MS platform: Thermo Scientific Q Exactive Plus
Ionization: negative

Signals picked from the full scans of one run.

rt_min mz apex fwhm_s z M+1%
7.00 289.156 1.1e5 3 - -
7.00 605.303 3.6e5 3 1 29
7.00 792.269 1.3e5 3 1 37
7.00 106.042 1.1e5 5 - -
7.00 357.062 1.0e5 3 1 21
7.01 89.024 7.4e5 3 - -
7.01 147.045 4.9e5 4 1 8
7.01 337.087 1.0e5 3 1 19
7.01 622.293 9.1e4 10 - -
7.03 303.051 5.1e5 3 1 17
7.03 225.077 1.1e5 3 - -
7.03 279.051 9.0e4 3 - -
7.04 106.042 1.6e5 2 - -
7.04 234.047 1.1e5 14 - -
7.04 579.151 1.1e5 4 1 56
7.04 530.230 1.1e5 3 - -
7.04 342.102 1.2e5 3 - -
7.04 355.984 1.0e5 13 1 19
7.06 233.043 9.7e5 14 - -
7.07 267.051 1.4e5 6 - -
7.07 359.078 1.1e5 25 1 34
7.07 106.042 3.6e5 3 1 12
7.07 431.043 3.5e5 5 1 25
7.07 84.009 2.1e5 7 - -
7.07 261.135 2.0e5 4 - -
7.07 187.038 1.7e5 8 - -
7.07 164.833 1.4e5 5 - -
7.07 419.135 1.3e5 3 1 33
7.07 716.156 1.3e5 3 - -
7.07 97.439 1.1e5 4 - -
7.07 439.051 1.1e5 5 1 36
7.07 241.108 9.8e4 6 - -
7.07 299.114 9.4e4 3 - -
7.07 541.145 9.2e4 4 - -
7.08 551.101 3.6e5 4 1 33
7.08 165.281 3.3e5 4 - -
7.08 183.066 3.2e5 4 - -
7.08 225.113 3.0e5 4 1 13
7.08 221.085 2.8e5 4 - -
7.08 463.088 2.7e5 4 1 27
7.08 310.986 2.4e5 14 1 16
7.08 250.033 1.7e5 10 - -
7.08 351.989 1.6e5 5 - -
7.08 250.072 1.4e5 7 - -
7.08 446.112 1.4e5 4 - -
7.08 318.994 1.3e5 8 - -
7.08 596.098 1.2e5 3 - -
7.08 369.074 1.2e5 4 - -
7.08 228.052 1.1e5 4 - -
7.08 93.034 1.1e5 4 - -
7.08 201.033 1.1e5 4 - -
7.08 465.143 1.1e5 2 - -
7.08 539.120 8.9e4 6 - -
7.10 89.024 7.4e5 5 - -
7.10 349.057 6.1e5 4 1 23
7.10 597.146 4.0e5 3 1 19
7.10 341.088 3.7e5 4 - -
7.10 329.106 2.9e5 3 1 25
7.10 164.830 1.9e5 4 - -
7.10 476.041 1.1e5 6 - -
7.10 263.033 1.0e5 5 - -
7.10 165.580 9.6e4 5 - -
7.10 448.033 9.6e4 8 - -
7.10 421.088 9.3e4 5 - -
7.11 283.155 6.1e5 5 1 16
7.11 412.052 1.9e5 5 - -
7.11 501.257 1.2e5 3 - -
7.11 695.371 9.3e4 8 - -
7.12 567.136 3.5e5 5 1 30
7.12 346.151 2.3e5 4 - -
7.12 536.165 1.1e5 6 - -
7.13 112.986 8.0e5 40 - -
7.13 89.025 6.9e5 96 - -
7.13 206.082 3.2e5 5 1 11
7.13 311.141 1.3e5 3 1 18
7.13 487.241 9.3e4 6 1 20
7.13 573.277 9.1e4 7 - -
7.15 203.129 1.8e5 4 1 10
7.15 329.161 1.4e5 8 1 20
7.15 333.099 1.0e5 3 1 21
7.16 383.008 9.5e4 3 1 16
7.18 197.046 3.8e5 4 1 9
7.20 305.104 1.8e5 3 1 17
7.20 537.126 1.4e5 4 1 29
7.20 858.454 9.8e4 5 1 43
7.21 525.308 1.6e5 3 1 27
7.22 431.222 5.0e5 3 1 21
7.22 635.350 4.9e5 3 1 30
7.22 652.340 1.6e5 3 1 30
7.22 345.110 1.3e5 3 1 19
7.22 288.128 9.9e4 4 - -
7.23 389.125 5.0e5 4 1 21
7.23 399.193 1.4e5 3 1 25
7.23 462.189 8.8e4 3 1 25
7.24 253.072 3.7e5 3 1 12
7.24 649.329 3.2e5 4 1 32
7.24 449.203 1.4e5 3 1 26
7.24 303.051 8.9e4 4 1 16
7.25 628.368 1.5e5 3 1 33
7.25 468.247 4.0e5 4 1 22
7.25 343.083 1.3e5 4 1 20
7.25 531.243 9.0e4 4 1 25
7.29 193.051 3.6e5 4 1 10
7.29 392.183 2.0e5 3 1 19
7.29 273.135 1.1e5 4 1 17
7.29 198.114 1.0e5 4 1 13
7.31 289.083 5.0e5 3 1 16
7.31 598.358 4.8e5 3 1 31
7.31 500.219 2.5e5 3 1 23
7.31 352.079 2.1e5 3 1 14
7.31 203.083 9.2e4 3 1 10
7.31 223.062 2.9e5 3 1 12
7.31 203.129 1.9e5 3 1 9
7.31 333.099 9.0e4 3 - -
7.32 171.067 1.8e5 3 1 9
7.32 337.087 1.6e5 7 1 16
7.32 305.151 1.5e5 3 1 20
7.33 246.075 1.0e5 8 2 25
7.33 261.135 9.1e4 4 1 12
7.34 392.099 2.8e5 3 1 20
7.34 375.109 2.8e5 3 1 22
7.35 603.324 7.5e5 3 1 30
7.35 361.224 1.5e5 12 1 23
7.35 345.110 1.0e5 3 1 22
7.36 300.125 3.8e5 4 1 19
7.36 363.121 2.4e5 4 1 16
7.37 323.068 1.3e5 3 1 20
7.39 237.114 2.7e5 3 1 14
7.40 316.167 2.2e5 3 1 19
7.40 339.073 1.9e5 3 1 16
7.40 331.140 9.7e4 3 1 16
7.41 607.131 1.6e5 4 1 31
7.41 195.067 1.3e5 4 1 10
7.42 679.376 7.9e5 3 1 30
7.42 696.367 1.7e5 3 1 28
7.44 337.057 5.5e5 3 1 17
7.44 693.355 3.8e5 6 1 30
7.44 195.030 1.4e5 4 1 9
7.45 303.051 1.4e5 4 1 18
7.45 341.067 1.1e5 3 1 20
7.46 540.304 1.7e5 3 1 27
7.46 515.120 1.4e5 3 1 34
7.47 262.070 2.0e5 5 2 27
7.47 595.131 9.6e4 3 1 36
7.48 409.141 8.6e5 3 1 25
7.48 272.054 5.2e5 4 1 12
7.48 289.045 3.4e5 4 1 10
7.48 158.061 2.2e5 3 - -
7.48 431.123 2.0e5 3 1 26
7.49 381.102 2.2e5 12 1 17
7.49 303.992 1.0e5 4 1 14
7.52 199.007 2.0e5 5 1 9
7.52 243.172 1.2e5 4 1 14
7.52 601.357 1.1e5 3 1 32
7.53 315.146 1.4e5 3 1 18
7.53 439.071 1.3e5 4 1 21
7.54 433.078 3.2e5 3 1 22
7.54 245.094 2.6e5 3 1 16
7.54 387.109 2.1e5 3 1 20
7.54 357.062 1.8e5 3 1 20
7.54 317.140 1.6e5 3 1 18
7.54 333.008 1.3e5 3 1 18
7.54 203.129 2.2e5 3 1 11
7.55 647.350 5.7e5 3 1 31
7.55 317.115 3.0e5 3 1 16
7.55 267.052 1.5e5 3 1 14
7.56 305.151 2.4e5 4 1 15
7.58 337.057 1.6e5 3 1 15
7.58 359.114 1.1e5 3 1 23
7.58 361.141 1.0e5 3 1 18
7.58 193.051 2.2e5 4 1 10
7.58 286.167 1.3e5 3 1 14
7.59 361.130 2.8e5 3 1 18
7.60 241.109 1.8e5 3 1 11
7.60 149.061 1.7e5 3 1 10
7.60 463.089 9.2e4 3 1 23
7.61 359.078 8.4e5 3 1 20
7.61 740.393 1.6e5 3 1 34
7.62 259.119 9.8e4 5 1 15
7.62 637.142 9.1e4 3 1 30
7.62 363.073 2.0e5 3 1 20
7.64 737.383 3.0e5 6 1 33
7.64 527.321 1.7e5 3 1 29
7.64 186.114 1.3e5 3 1 10
7.64 263.097 1.1e5 3 1 15
7.65 289.112 4.6e5 4 1 14
7.66 331.123 1.0e5 4 1 14
7.68 311.057 8.0e5 3 1 18
7.68 374.052 4.6e5 3 1 19
7.68 427.234 1.5e5 3 1 22
7.69 515.120 9.1e4 4 1 31
7.70 297.099 3.9e5 3 1 14
7.70 313.072 1.4e5 3 1 17
7.70 411.131 1.0e5 8 1 19
7.70 439.071 9.0e4 3 1 24
7.70 360.081 9.0e4 3 1 16
7.72 286.076 5.3e5 3 1 14
7.74 691.377 5.4e5 3 1 32
7.74 324.121 1.1e5 4 - -
7.74 335.162 8.7e5 3 1 18
